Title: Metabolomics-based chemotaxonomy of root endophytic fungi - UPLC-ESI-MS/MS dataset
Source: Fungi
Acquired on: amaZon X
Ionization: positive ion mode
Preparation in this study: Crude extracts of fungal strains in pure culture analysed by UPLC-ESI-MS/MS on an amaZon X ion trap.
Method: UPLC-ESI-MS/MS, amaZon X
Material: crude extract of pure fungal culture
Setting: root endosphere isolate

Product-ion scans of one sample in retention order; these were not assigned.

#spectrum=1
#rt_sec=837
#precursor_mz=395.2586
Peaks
378.2746 | 195
377.2823 | 999
376.2912 | 120
375.2757 | 536
335.1707 | 135
325.1699 | 259
323.1340 | 95
312.1790 | 97
311.1843 | 767
309.2086 | 99
307.2102 | 159
297.2638 | 130
293.1953 | 413
283.1943 | 107
269.1810 | 474
268.1744 | 219
267.1576 | 207
251.1387 | 320
223.1556 | 82
213.0584 | 83
209.1045 | 98
201.0019 | 98
//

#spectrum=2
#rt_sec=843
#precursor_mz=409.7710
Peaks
393.3075 | 347
392.3246 | 153
391.2190 | 569
390.1931 | 76
353.2017 | 76
339.1600 | 299
335.2361 | 84
325.1586 | 76
307.2423 | 98
287.0287 | 88
286.1436 | 198
285.1461 | 999
284.1119 | 139
283.1196 | 356
269.1658 | 156
267.1484 | 131
257.2089 | 84
239.1332 | 78
229.1411 | 101
217.0078 | 139
189.0648 | 190
147.1081 | 99
//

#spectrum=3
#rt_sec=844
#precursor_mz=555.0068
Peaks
545.2684 | 159
538.3674 | 344
537.3531 | 374
536.4216 | 544
535.4119 | 721
518.5714 | 107
511.2607 | 139
509.3335 | 483
508.4073 | 267
508.2323 | 759
479.3053 | 273
478.3134 | 352
477.3269 | 999
393.2223 | 112
373.3004 | 117
371.1755 | 160
343.9598 | 107
299.3295 | 229
298.2127 | 231
282.2785 | 233
273.0532 | 632
251.0820 | 174
//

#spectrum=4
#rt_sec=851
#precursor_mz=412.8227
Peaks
396.2783 | 152
395.1276 | 153
394.3068 | 216
393.2958 | 879
383.2628 | 171
367.2341 | 128
309.1413 | 141
302.0623 | 114
301.1136 | 999
295.0050 | 73
287.1956 | 135
285.0910 | 122
269.0793 | 155
258.1469 | 82
256.0838 | 72
253.1602 | 99
245.0347 | 73
188.9579 | 245
172.1412 | 77
170.9863 | 135
158.9279 | 79
149.1701 | 73
//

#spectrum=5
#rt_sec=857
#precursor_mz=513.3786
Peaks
511.1844 | 797
509.2168 | 45
495.3786 | 45
494.3935 | 34
493.3038 | 37
482.3198 | 31
475.7128 | 26
467.3102 | 35
445.1851 | 25
441.3263 | 33
440.4171 | 31
440.2383 | 255
439.2799 | 999
427.3183 | 43
427.1497 | 58
395.3346 | 40
377.1469 | 46
327.0961 | 46
314.0217 | 26
310.2093 | 23
256.1798 | 23
232.9906 | 29
//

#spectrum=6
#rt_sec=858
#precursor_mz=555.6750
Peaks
547.6780 | 27
539.2751 | 41
538.2772 | 24
537.6010 | 44
537.3184 | 46
536.4607 | 54
536.1990 | 31
521.3640 | 23
520.3950 | 23
518.3906 | 30
514.2407 | 38
494.1468 | 22
417.2608 | 22
300.2416 | 84
299.2724 | 46
298.2276 | 117
291.0027 | 28
289.0844 | 23
282.2275 | 84
275.0761 | 32
274.1000 | 180
273.0714 | 999
//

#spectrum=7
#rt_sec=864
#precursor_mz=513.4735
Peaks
511.2187 | 425
497.3253 | 173
496.5096 | 172
495.2536 | 173
481.1967 | 141
479.4073 | 744
466.4634 | 351
460.0845 | 185
440.2864 | 476
439.2954 | 825
427.1866 | 472
423.4247 | 280
422.5146 | 999
397.1653 | 149
373.0240 | 174
327.2056 | 300
303.0322 | 147
257.2160 | 157
256.1897 | 163
247.1783 | 193
234.0529 | 138
232.9903 | 418
//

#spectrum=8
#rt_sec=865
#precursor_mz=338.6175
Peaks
322.2843 | 96
321.2883 | 999
320.2785 | 44
304.3393 | 121
303.2891 | 801
282.2542 | 52
268.2620 | 46
254.1619 | 61
240.1428 | 83
233.1902 | 80
226.1697 | 53
219.1971 | 116
205.2124 | 74
191.1353 | 68
177.1056 | 95
163.1625 | 113
151.1343 | 56
149.0978 | 54
137.1046 | 47
135.1174 | 113
109.1337 | 51
107.1087 | 45
//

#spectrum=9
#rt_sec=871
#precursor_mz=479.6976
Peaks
473.3671 | 51
469.4597 | 54
463.3774 | 103
461.2342 | 59
460.4825 | 84
458.2719 | 80
419.3980 | 47
393.2039 | 55
392.8034 | 58
355.1528 | 73
354.3718 | 68
311.0213 | 48
296.0668 | 52
269.1590 | 103
237.1157 | 48
236.1779 | 49
226.9906 | 44
215.0842 | 50
197.9984 | 55
197.0670 | 999
190.2094 | 44
186.1292 | 57
//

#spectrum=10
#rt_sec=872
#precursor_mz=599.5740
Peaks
597.4317 | 223
595.2469 | 237
583.3949 | 158
583.1476 | 204
582.4688 | 999
581.5470 | 162
581.3485 | 346
580.5216 | 463
579.2240 | 283
562.4654 | 168
555.2037 | 527
553.2520 | 157
537.1777 | 192
516.4836 | 234
467.2463 | 278
433.2430 | 266
432.1609 | 421
424.2098 | 158
371.2022 | 790
341.2921 | 192
329.1795 | 179
313.2297 | 335
//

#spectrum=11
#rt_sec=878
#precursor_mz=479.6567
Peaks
477.8662 | 78
464.8319 | 96
463.2770 | 131
463.0300 | 87
462.3131 | 134
461.4665 | 72
461.1875 | 145
460.2960 | 106
452.4338 | 58
444.3246 | 66
435.0844 | 65
423.3967 | 51
408.2164 | 50
375.3969 | 54
357.3658 | 51
355.3947 | 63
337.2719 | 75
311.0189 | 252
300.9594 | 57
233.0996 | 70
198.0300 | 125
197.0446 | 999
//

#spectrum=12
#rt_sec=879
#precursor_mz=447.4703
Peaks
431.1410 | 999
429.9610 | 408
429.2082 | 531
428.4464 | 364
412.3975 | 593
403.2354 | 306
402.9274 | 428
402.0890 | 427
401.0480 | 310
387.2455 | 489
386.2766 | 582
374.2206 | 350
369.2255 | 433
366.2313 | 490
364.2726 | 922
337.0941 | 696
323.2230 | 346
318.0231 | 335
309.0530 | 309
298.9609 | 397
269.2515 | 310
148.9764 | 304
//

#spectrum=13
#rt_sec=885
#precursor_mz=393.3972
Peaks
335.2271 | 330
310.1888 | 267
309.1818 | 999
296.1149 | 313
295.1364 | 335
269.1391 | 392
268.1295 | 361
267.1265 | 992
266.1113 | 851
265.1042 | 339
251.1793 | 363
249.1224 | 298
241.1052 | 424
239.1426 | 265
227.0975 | 493
213.1316 | 520
211.1473 | 247
199.0353 | 532
185.0984 | 243
183.0903 | 339
173.0765 | 478
171.0837 | 271
//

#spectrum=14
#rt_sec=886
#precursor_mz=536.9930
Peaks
491.3105 | 117
477.2705 | 31
436.9594 | 22
434.2774 | 116
433.2786 | 353
431.3170 | 28
421.2955 | 25
417.2795 | 50
415.2987 | 24
375.2407 | 76
374.2397 | 232
373.8783 | 28
373.2367 | 58
372.9907 | 21
331.2135 | 50
280.1164 | 31
257.3058 | 23
256.0563 | 125
255.1195 | 999
213.1138 | 119
198.1476 | 26
197.0529 | 250
//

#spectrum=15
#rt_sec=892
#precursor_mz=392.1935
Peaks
373.3110 | 48
321.1951 | 181
308.1520 | 48
307.1405 | 126
293.1509 | 58
279.1585 | 60
268.1342 | 113
267.1088 | 456
266.1339 | 827
265.1586 | 999
251.0760 | 50
249.1570 | 53
247.1767 | 54
237.1312 | 118
231.2230 | 70
229.1092 | 51
225.0906 | 119
223.1013 | 66
213.0852 | 52
211.0819 | 74
173.0927 | 374
171.0710 | 63
//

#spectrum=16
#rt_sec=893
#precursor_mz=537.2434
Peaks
519.3390 | 21
517.5183 | 30
490.2692 | 88
472.8036 | 25
460.3969 | 25
434.4251 | 23
433.3454 | 142
425.2074 | 26
411.0577 | 20
375.2109 | 31
374.2194 | 28
371.1715 | 35
369.6595 | 28
367.2877 | 23
323.2203 | 20
256.1144 | 126
255.0993 | 999
253.2076 | 20
221.1138 | 29
215.0322 | 30
213.1248 | 45
197.0815 | 134
//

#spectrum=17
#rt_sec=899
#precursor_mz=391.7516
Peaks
373.2163 | 83
321.2062 | 106
308.1351 | 66
307.1414 | 124
303.0889 | 63
279.0961 | 83
268.1139 | 105
267.1115 | 569
266.0993 | 825
265.1302 | 999
251.0943 | 70
249.0869 | 69
239.1644 | 67
237.1128 | 72
227.1749 | 74
225.0649 | 74
213.1080 | 66
211.1239 | 80
197.0518 | 64
173.0627 | 473
171.0513 | 132
148.9922 | 79
//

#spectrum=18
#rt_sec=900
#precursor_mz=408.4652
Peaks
391.2383 | 183
390.2552 | 383
381.2720 | 103
380.2791 | 390
367.3044 | 269
366.2730 | 979
365.2802 | 153
364.2861 | 373
352.1855 | 61
351.3012 | 331
350.2763 | 999
338.2871 | 52
336.1972 | 52
322.2543 | 145
308.1594 | 111
294.0938 | 121
268.1434 | 315
242.1507 | 85
241.1362 | 70
240.1459 | 239
227.1023 | 62
226.1621 | 270
//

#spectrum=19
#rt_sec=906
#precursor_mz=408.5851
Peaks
391.2899 | 184
390.3008 | 318
381.2553 | 140
380.2570 | 400
367.3056 | 312
366.2949 | 999
365.3171 | 102
364.2699 | 355
351.2581 | 293
350.2582 | 969
323.2346 | 65
322.1940 | 140
294.1902 | 90
284.1930 | 58
269.1265 | 98
268.1628 | 467
255.1646 | 59
242.1441 | 61
241.1291 | 70
240.1733 | 292
227.1906 | 88
226.1159 | 323
//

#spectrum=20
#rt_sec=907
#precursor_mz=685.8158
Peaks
683.5589 | 238
683.3106 | 172
666.2358 | 196
665.1517 | 180
648.3030 | 260
643.2871 | 134
631.1190 | 269
613.3497 | 134
610.4594 | 126
599.2476 | 999
598.2097 | 351
553.9904 | 118
547.2721 | 204
525.2720 | 160
525.1228 | 244
511.1785 | 257
469.1154 | 174
463.2095 | 156
435.3033 | 148
414.9600 | 146
376.7341 | 235
292.1156 | 114
//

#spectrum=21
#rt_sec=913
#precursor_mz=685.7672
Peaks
683.3356 | 212
682.3723 | 255
680.3349 | 118
667.3644 | 104
666.4828 | 84
656.4908 | 106
649.3134 | 79
647.1781 | 85
643.2649 | 137
618.0850 | 104
600.1767 | 106
599.2949 | 233
599.1622 | 999
597.4402 | 132
585.2761 | 98
572.1497 | 105
529.2572 | 89
523.4305 | 107
505.3967 | 88
500.2484 | 80
233.1469 | 79
227.1155 | 87
//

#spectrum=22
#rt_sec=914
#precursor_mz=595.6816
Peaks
579.3415 | 14
578.3627 | 22
577.2451 | 47
576.4771 | 17
576.2391 | 18
535.5410 | 13
512.1564 | 13
511.1946 | 37
509.2596 | 36
458.3896 | 13
385.1779 | 13
317.1783 | 76
315.2562 | 18
314.1685 | 151
313.1633 | 999
273.2148 | 15
272.1188 | 14
271.1177 | 162
256.1221 | 19
255.1207 | 309
214.0485 | 17
213.0876 | 13
//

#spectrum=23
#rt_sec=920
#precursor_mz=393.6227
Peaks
376.2573 | 40
375.2661 | 108
336.2932 | 30
335.1771 | 117
309.1922 | 77
295.1476 | 37
283.1887 | 40
270.1160 | 80
269.1467 | 468
268.1330 | 999
267.1483 | 302
265.1903 | 46
253.1448 | 30
251.1360 | 85
227.0935 | 41
223.0657 | 48
213.0762 | 35
211.0826 | 64
209.2034 | 31
199.0547 | 71
171.0597 | 42
157.0644 | 33
//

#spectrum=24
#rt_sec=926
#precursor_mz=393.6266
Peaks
375.1902 | 49
336.2112 | 42
335.2131 | 148
323.1667 | 34
309.1511 | 57
291.1985 | 37
283.2217 | 39
270.1249 | 51
269.1757 | 375
268.1412 | 999
267.1651 | 223
265.2245 | 27
253.1675 | 44
251.1870 | 69
249.1535 | 33
235.1367 | 23
227.1658 | 57
225.1733 | 37
213.1103 | 30
211.1495 | 75
209.1313 | 23
199.1151 | 77
//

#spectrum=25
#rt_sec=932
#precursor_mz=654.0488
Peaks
635.2227 | 12
595.4264 | 16
549.3354 | 12
487.2034 | 15
486.1134 | 24
441.4591 | 14
416.8701 | 13
415.0538 | 14
398.3903 | 22
386.9770 | 17
373.2143 | 50
372.1892 | 242
371.2050 | 999
331.2869 | 13
330.2255 | 58
329.1765 | 265
319.1629 | 23
318.2198 | 14
315.1279 | 19
314.1435 | 36
313.1823 | 418
271.1047 | 105
//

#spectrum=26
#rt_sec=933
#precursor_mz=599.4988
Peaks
591.2405 | 264
583.3226 | 244
581.2784 | 553
580.3604 | 258
562.4272 | 228
556.2065 | 382
555.2386 | 999
543.3593 | 227
531.4362 | 481
473.3916 | 226
467.2061 | 253
458.2844 | 257
446.4431 | 255
445.4612 | 265
442.2301 | 314
432.1748 | 289
423.1723 | 249
349.2005 | 680
341.2535 | 242
318.1686 | 389
317.2283 | 622
175.1155 | 301
//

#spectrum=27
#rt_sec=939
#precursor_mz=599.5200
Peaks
582.2645 | 202
581.3248 | 257
580.5555 | 458
565.2687 | 152
562.3655 | 221
556.1942 | 331
555.2926 | 760
543.1946 | 160
539.2093 | 146
531.3868 | 731
511.2572 | 303
459.2068 | 136
433.2169 | 221
419.3373 | 126
405.2812 | 128
404.9982 | 144
337.2697 | 249
331.1814 | 207
318.1485 | 497
317.1391 | 999
285.2409 | 158
279.1477 | 163
//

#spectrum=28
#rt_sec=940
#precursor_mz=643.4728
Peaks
641.4357 | 830
625.3716 | 193
624.2800 | 172
610.3350 | 169
608.3057 | 241
607.3945 | 774
600.2000 | 212
599.2059 | 743
581.1612 | 169
580.3619 | 315
557.1905 | 229
556.2800 | 176
551.4294 | 191
549.4218 | 252
537.2534 | 246
474.1832 | 242
372.2603 | 385
371.2640 | 999
363.1157 | 217
362.1746 | 422
329.0606 | 266
313.1993 | 360
//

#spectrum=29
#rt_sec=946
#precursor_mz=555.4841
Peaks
545.7924 | 367
539.2798 | 382
538.3611 | 541
538.0995 | 355
537.5542 | 304
537.1886 | 333
536.2950 | 694
520.4779 | 346
511.2433 | 999
509.3527 | 283
509.1303 | 276
493.1711 | 267
449.1374 | 359
430.3776 | 276
381.4185 | 279
371.1631 | 992
367.1197 | 369
347.0792 | 305
300.2761 | 299
299.1963 | 351
298.3699 | 602
298.1639 | 583
//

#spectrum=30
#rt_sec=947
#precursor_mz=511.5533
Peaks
495.3921 | 150
495.2007 | 439
493.3253 | 310
483.0848 | 134
467.1645 | 463
451.1581 | 117
442.2814 | 130
436.3329 | 137
425.1740 | 162
392.2112 | 132
387.1530 | 396
371.1593 | 119
369.0963 | 223
343.0570 | 300
327.1777 | 183
325.1707 | 609
303.1617 | 142
301.3269 | 141
300.2940 | 178
283.1248 | 439
257.0835 | 272
256.2368 | 999
//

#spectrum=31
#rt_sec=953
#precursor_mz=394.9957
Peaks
377.3193 | 308
375.2890 | 125
335.2405 | 100
325.1923 | 101
311.1477 | 187
297.1386 | 83
293.1462 | 72
271.2033 | 143
270.1841 | 109
269.1475 | 999
268.1230 | 650
267.1059 | 134
253.1385 | 113
251.1302 | 171
241.0784 | 120
229.1888 | 81
215.0804 | 135
213.0994 | 92
211.0700 | 89
209.1681 | 66
199.0743 | 85
197.1328 | 71
//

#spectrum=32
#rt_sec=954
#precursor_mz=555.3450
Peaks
553.2786 | 93
539.2998 | 112
538.4428 | 64
537.1083 | 47
536.4325 | 50
521.4330 | 63
520.3838 | 242
519.3596 | 999
511.2337 | 176
461.3365 | 142
387.1429 | 81
377.1161 | 54
371.1774 | 151
327.0973 | 96
315.1710 | 74
314.0721 | 140
313.1617 | 771
304.0538 | 100
298.2719 | 148
273.0800 | 71
235.1122 | 47
177.0020 | 49
//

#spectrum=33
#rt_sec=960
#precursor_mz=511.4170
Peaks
509.2474 | 239
495.3325 | 460
494.4347 | 215
493.2262 | 418
468.0905 | 205
467.2025 | 521
466.8486 | 205
465.2156 | 395
464.1203 | 148
447.1375 | 152
423.2517 | 183
371.1269 | 411
369.6855 | 183
343.0805 | 911
327.0887 | 708
303.0534 | 207
284.1301 | 183
283.1502 | 725
282.2754 | 205
257.2254 | 191
256.1937 | 999
176.9640 | 226
//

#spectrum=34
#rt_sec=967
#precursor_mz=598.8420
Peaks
597.2725 | 93
580.4089 | 96
580.1854 | 61
579.3605 | 128
556.2678 | 98
555.2234 | 231
552.3185 | 67
538.2645 | 53
512.1717 | 53
511.2469 | 101
433.1804 | 75
429.1117 | 99
413.1823 | 74
318.2748 | 104
317.2589 | 822
315.2874 | 82
315.0856 | 104
314.2278 | 171
313.1379 | 999
271.0963 | 114
256.1113 | 54
185.1228 | 68
//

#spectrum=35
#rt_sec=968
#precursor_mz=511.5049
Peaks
509.1904 | 131
495.3183 | 537
493.3251 | 215
475.7504 | 146
467.2156 | 569
465.1889 | 148
425.1924 | 139
423.1914 | 195
405.0499 | 144
397.3664 | 125
371.0560 | 149
343.9954 | 329
343.1294 | 420
335.1849 | 150
327.1811 | 448
317.1658 | 129
303.0530 | 344
300.2191 | 149
292.9283 | 150
283.0951 | 231
257.2432 | 396
256.3006 | 999
//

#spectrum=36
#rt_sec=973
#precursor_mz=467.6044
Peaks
452.4445 | 175
451.2090 | 999
450.3909 | 242
449.3299 | 552
448.3736 | 224
423.1732 | 793
421.2972 | 704
419.1925 | 222
409.3856 | 247
405.1023 | 182
382.8460 | 195
365.1566 | 222
355.0626 | 667
340.1604 | 219
312.0823 | 197
311.0540 | 531
283.2057 | 391
259.1107 | 661
257.2758 | 233
241.0460 | 224
239.0617 | 612
198.8415 | 200
//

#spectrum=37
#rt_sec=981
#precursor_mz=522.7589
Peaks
506.8656 | 55
503.3171 | 90
477.2715 | 115
458.7412 | 53
453.2346 | 68
443.3882 | 53
435.7238 | 64
429.1590 | 59
421.1674 | 58
381.1298 | 149
369.7055 | 80
357.2030 | 77
353.7094 | 68
311.3201 | 53
308.2567 | 66
299.1423 | 109
298.3123 | 999
283.2619 | 57
271.2496 | 52
270.2977 | 767
243.0619 | 55
239.1216 | 210
//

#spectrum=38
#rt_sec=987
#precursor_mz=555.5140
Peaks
539.4584 | 475
539.2172 | 246
538.4586 | 999
537.1924 | 356
536.4037 | 401
520.4000 | 344
519.4257 | 412
511.2320 | 788
469.0771 | 222
449.2036 | 235
386.9927 | 322
371.1731 | 390
327.1942 | 296
311.3081 | 306
300.2607 | 391
299.1761 | 451
298.2632 | 761
284.2625 | 248
276.1896 | 781
267.1158 | 258
243.2381 | 222
235.0799 | 283
//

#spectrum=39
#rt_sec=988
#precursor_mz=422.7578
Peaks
405.2745 | 25
379.1915 | 21
352.2589 | 21
351.2380 | 76
350.2698 | 90
338.1758 | 63
337.2426 | 388
336.2759 | 999
335.2194 | 23
323.2212 | 33
322.2090 | 75
296.2129 | 110
266.1991 | 24
220.1400 | 21
195.1339 | 25
182.1076 | 21
170.0482 | 21
162.0957 | 22
148.1015 | 158
135.0627 | 26
134.0907 | 458
123.1212 | 21
//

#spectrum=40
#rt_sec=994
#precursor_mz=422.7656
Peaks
405.2525 | 17
379.3127 | 19
378.3252 | 23
377.2482 | 18
365.2344 | 19
364.3350 | 30
352.3292 | 16
351.2815 | 86
350.2208 | 102
338.2315 | 46
337.2622 | 426
336.2604 | 999
322.2425 | 136
296.1697 | 52
239.0604 | 18
176.0864 | 20
170.0222 | 16
162.2093 | 17
148.1133 | 146
135.0855 | 37
134.1307 | 243
120.0682 | 29
//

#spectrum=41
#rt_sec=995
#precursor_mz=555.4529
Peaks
539.5211 | 349
539.2711 | 229
538.6940 | 414
538.3615 | 999
537.4056 | 414
536.9375 | 272
536.6431 | 282
536.4155 | 590
519.3990 | 384
512.1968 | 255
511.1833 | 902
509.1251 | 241
499.3513 | 235
491.3821 | 453
440.2978 | 419
379.0917 | 301
375.3291 | 226
371.0406 | 428
327.0553 | 636
313.1783 | 278
300.2202 | 694
298.2580 | 844
//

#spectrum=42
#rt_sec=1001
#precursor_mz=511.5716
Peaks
495.3256 | 837
494.4054 | 180
493.2319 | 675
492.4970 | 166
492.1329 | 162
468.1949 | 180
467.1993 | 390
449.1719 | 202
428.3343 | 165
372.2383 | 151
371.1125 | 197
343.0241 | 264
327.2217 | 636
303.0714 | 324
301.2249 | 158
300.2752 | 370
284.0895 | 165
283.2518 | 469
259.0864 | 200
256.2437 | 999
253.1780 | 201
190.1119 | 167
//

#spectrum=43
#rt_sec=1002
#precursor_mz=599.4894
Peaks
597.3223 | 325
595.2805 | 213
582.3726 | 180
581.4578 | 292
580.6208 | 139
580.3833 | 393
556.2010 | 370
555.2611 | 895
539.2010 | 126
538.2292 | 188
537.2064 | 174
520.4697 | 139
511.1673 | 231
449.2075 | 170
343.1347 | 119
342.2409 | 803
317.1050 | 292
315.1743 | 303
311.1745 | 125
300.2820 | 136
287.1921 | 130
282.2859 | 999
//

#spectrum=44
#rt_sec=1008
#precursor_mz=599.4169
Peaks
597.3654 | 663
581.2712 | 334
580.2947 | 489
565.4248 | 897
565.1818 | 293
555.2538 | 994
553.0541 | 514
537.2219 | 398
520.5955 | 405
520.3892 | 277
513.3268 | 367
512.1707 | 312
493.1779 | 375
467.2136 | 328
423.1638 | 305
342.3145 | 999
315.2068 | 608
314.1746 | 664
300.1782 | 383
299.1785 | 372
282.2345 | 947
214.9255 | 400
//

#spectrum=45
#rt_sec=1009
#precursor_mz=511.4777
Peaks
499.1808 | 215
495.4092 | 218
495.2015 | 607
494.2031 | 289
493.2835 | 298
467.1768 | 581
465.2520 | 299
442.0844 | 167
423.3536 | 309
371.2731 | 232
371.0931 | 199
359.0154 | 228
343.0557 | 480
328.1157 | 177
327.0377 | 472
324.3332 | 179
303.1148 | 503
301.2617 | 185
300.1672 | 178
283.0707 | 512
257.2650 | 228
256.2758 | 999
//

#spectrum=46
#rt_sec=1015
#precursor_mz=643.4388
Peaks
641.3992 | 999
627.4767 | 228
624.3099 | 164
623.2786 | 184
609.4164 | 568
600.3662 | 234
599.3201 | 858
583.2478 | 153
581.1162 | 195
569.3486 | 163
556.2294 | 490
555.1851 | 283
537.1838 | 220
511.1741 | 283
493.2241 | 174
488.3274 | 173
487.2489 | 427
476.2213 | 159
473.2299 | 180
467.2700 | 218
453.0936 | 161
416.1189 | 162
//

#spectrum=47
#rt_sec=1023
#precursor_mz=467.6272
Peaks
451.3000 | 195
450.9956 | 247
450.3948 | 303
449.2191 | 740
448.2844 | 371
426.3798 | 393
424.2683 | 213
423.1758 | 323
421.3300 | 999
407.3318 | 213
355.0317 | 275
354.3029 | 198
341.1187 | 336
327.0822 | 372
311.0183 | 308
283.0175 | 295
259.0416 | 228
240.0947 | 240
239.0607 | 375
213.1168 | 202
203.1043 | 195
191.1360 | 220
//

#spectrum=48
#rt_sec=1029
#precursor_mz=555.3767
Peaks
540.9696 | 158
540.2628 | 157
539.3976 | 135
538.5052 | 999
537.1754 | 228
536.4485 | 142
521.3047 | 359
512.2404 | 145
511.1964 | 878
495.3222 | 150
493.1343 | 136
467.2377 | 229
425.2024 | 205
387.1214 | 145
385.7746 | 177
371.1102 | 240
327.1200 | 135
325.8032 | 155
317.1705 | 159
311.2079 | 227
301.1292 | 248
242.9821 | 156
//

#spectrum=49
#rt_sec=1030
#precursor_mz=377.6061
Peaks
335.2468 | 71
311.1588 | 61
307.2455 | 241
297.2016 | 125
294.1664 | 236
293.1851 | 999
283.1465 | 180
279.1482 | 91
269.1551 | 103
265.1715 | 60
254.1605 | 56
253.1738 | 221
252.1515 | 85
251.1568 | 464
237.1117 | 67
227.1270 | 109
225.1193 | 58
223.1517 | 81
213.1126 | 91
199.1460 | 62
197.1146 | 59
183.1410 | 102
//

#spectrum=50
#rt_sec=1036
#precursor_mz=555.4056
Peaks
553.3253 | 332
538.3577 | 999
537.2416 | 954
521.4766 | 862
513.2546 | 439
511.1297 | 818
509.2660 | 390
485.9906 | 310
423.2065 | 473
405.0889 | 400
394.1681 | 367
387.2157 | 343
371.0956 | 756
369.6686 | 325
347.0991 | 895
327.2000 | 438
316.9853 | 453
313.1626 | 370
300.2553 | 540
298.1782 | 728
282.3389 | 479
273.0702 | 538
//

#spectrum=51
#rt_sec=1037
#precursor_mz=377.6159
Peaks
335.1790 | 58
307.2229 | 196
297.2078 | 107
294.1628 | 207
293.1984 | 999
283.1506 | 199
280.2206 | 54
279.1882 | 96
269.1711 | 85
253.1349 | 210
252.1066 | 55
251.0967 | 300
237.1050 | 64
227.1272 | 69
225.1731 | 54
223.1317 | 54
213.0912 | 64
199.1347 | 67
197.0920 | 50
195.0930 | 86
183.0413 | 69
171.1447 | 63
//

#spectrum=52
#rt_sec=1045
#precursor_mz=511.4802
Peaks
495.3805 | 470
494.8845 | 157
494.5679 | 171
493.2927 | 153
468.2638 | 263
467.1819 | 680
465.2169 | 259
451.2805 | 143
443.1234 | 155
442.1307 | 225
377.2578 | 230
373.1189 | 172
371.1286 | 378
343.7040 | 191
343.1093 | 999
342.8025 | 166
327.2049 | 371
326.2562 | 181
311.1992 | 184
303.0875 | 378
283.1300 | 483
256.2244 | 711
//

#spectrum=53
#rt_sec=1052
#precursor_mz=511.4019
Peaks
507.2783 | 495
495.3647 | 290
495.2135 | 671
494.2988 | 248
493.3043 | 397
467.2413 | 999
465.3109 | 293
451.2536 | 260
443.0501 | 196
383.2585 | 337
377.2659 | 183
371.0895 | 316
356.9591 | 212
344.9719 | 206
343.0286 | 821
327.1273 | 819
303.0325 | 548
300.2441 | 183
283.1102 | 522
273.0941 | 220
256.2013 | 495
217.0216 | 214
//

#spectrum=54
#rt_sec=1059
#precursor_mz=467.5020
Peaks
464.9829 | 280
463.3896 | 494
462.1386 | 519
451.2319 | 999
449.1944 | 525
423.1922 | 546
421.1402 | 510
409.3230 | 355
385.2131 | 275
379.1320 | 252
365.0005 | 243
362.3610 | 238
355.0269 | 272
333.9918 | 245
283.0782 | 805
280.1483 | 277
259.1130 | 518
239.0741 | 555
229.1107 | 240
201.1640 | 303
191.1227 | 279
137.1727 | 223
//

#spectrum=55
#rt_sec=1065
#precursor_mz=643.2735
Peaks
643.2725 | 999
641.3809 | 63
627.5483 | 36
625.3828 | 50
609.0917 | 36
607.3251 | 55
599.3087 | 122
596.3969 | 38
573.7717 | 30
557.1776 | 43
556.1263 | 102
555.1792 | 37
537.4351 | 35
537.1982 | 44
467.2340 | 34
453.5530 | 29
393.1785 | 40
384.3032 | 41
381.1359 | 32
274.0490 | 36
268.1929 | 37
257.0848 | 30
//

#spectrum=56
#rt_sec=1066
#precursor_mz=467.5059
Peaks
465.9015 | 541
465.2753 | 546
464.6644 | 765
464.3307 | 461
463.8569 | 949
463.3779 | 569
462.6961 | 475
462.1547 | 755
451.3045 | 723
450.9877 | 380
450.0332 | 592
449.3345 | 999
448.2670 | 599
446.1409 | 507
444.7201 | 459
427.2088 | 637
423.1479 | 759
409.4571 | 649
355.0417 | 832
317.1108 | 450
283.1628 | 787
177.0887 | 522
//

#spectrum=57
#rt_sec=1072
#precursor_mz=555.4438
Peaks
538.5243 | 874
538.3317 | 460
537.2480 | 433
536.3344 | 343
535.2984 | 324
534.2053 | 203
520.4551 | 582
511.2696 | 503
506.5679 | 211
501.3031 | 249
489.4594 | 207
422.0219 | 302
405.1010 | 240
371.1910 | 245
361.0767 | 243
300.2454 | 682
298.2456 | 999
297.3571 | 259
296.2912 | 361
283.1267 | 204
282.1926 | 377
217.1805 | 201
//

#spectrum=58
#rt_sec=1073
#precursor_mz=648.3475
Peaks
646.1966 | 43
620.4294 | 29
619.5053 | 58
617.4803 | 52
610.4311 | 31
603.5377 | 46
603.3640 | 53
602.4786 | 503
601.4869 | 999
582.8656 | 29
579.2830 | 38
577.2586 | 61
563.2982 | 38
507.3397 | 29
413.2335 | 42
380.2041 | 29
365.2251 | 44
340.2490 | 28
339.2865 | 186
337.1809 | 118
283.1647 | 35
271.0366 | 43
//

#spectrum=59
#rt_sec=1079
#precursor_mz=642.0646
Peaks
633.8035 | 496
631.1789 | 402
624.5525 | 999
623.2989 | 578
620.0244 | 494
619.1253 | 371
617.1166 | 339
608.4919 | 294
607.1527 | 346
599.2515 | 946
577.4280 | 284
565.6188 | 302
563.8031 | 297
556.1686 | 556
555.1470 | 316
549.2419 | 311
514.1611 | 316
456.3972 | 297
393.2178 | 906
368.4284 | 285
360.2103 | 376
307.9905 | 291
//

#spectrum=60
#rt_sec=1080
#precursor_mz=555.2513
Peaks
541.5613 | 119
539.4583 | 136
539.0303 | 106
538.4679 | 999
537.2172 | 98
536.5237 | 158
535.3983 | 130
532.6165 | 111
532.1101 | 133
526.6793 | 118
520.5330 | 389
511.1876 | 256
493.0688 | 143
449.1727 | 118
428.1078 | 98
339.1239 | 171
300.3253 | 468
298.2223 | 381
297.3346 | 270
296.2560 | 238
283.2256 | 139
282.3478 | 172
//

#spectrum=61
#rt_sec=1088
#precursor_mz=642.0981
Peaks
640.4818 | 203
626.5580 | 184
624.1945 | 163
622.7960 | 135
622.1829 | 795
619.3638 | 220
618.8831 | 226
600.2949 | 139
599.1864 | 999
581.1468 | 179
579.2225 | 178
555.1436 | 484
522.5530 | 137
512.4407 | 145
511.1624 | 153
502.5461 | 153
494.0142 | 145
493.2652 | 181
467.1603 | 188
393.2514 | 456
303.0848 | 397
283.3177 | 205
//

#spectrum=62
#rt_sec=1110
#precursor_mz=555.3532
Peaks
553.7408 | 390
552.7380 | 365
546.0848 | 405
542.7095 | 296
539.1136 | 435
538.3055 | 284
537.1685 | 305
536.2887 | 290
527.5306 | 330
525.4401 | 458
518.9908 | 333
513.1422 | 339
511.2430 | 999
495.5917 | 358
495.0755 | 286
494.3305 | 358
493.4648 | 277
491.2888 | 399
455.1965 | 295
413.8656 | 364
361.8847 | 403
298.2150 | 324
//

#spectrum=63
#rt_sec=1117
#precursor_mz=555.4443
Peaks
553.5583 | 199
552.7352 | 287
545.5873 | 473
544.1781 | 261
541.6165 | 383
535.8506 | 329
531.6207 | 213
530.8995 | 208
527.2726 | 247
526.8169 | 317
526.3944 | 192
525.5566 | 317
525.3070 | 298
519.6788 | 202
517.1139 | 516
512.1476 | 197
511.2305 | 999
497.0583 | 197
493.4843 | 373
409.9879 | 299
362.7777 | 440
361.8533 | 221
//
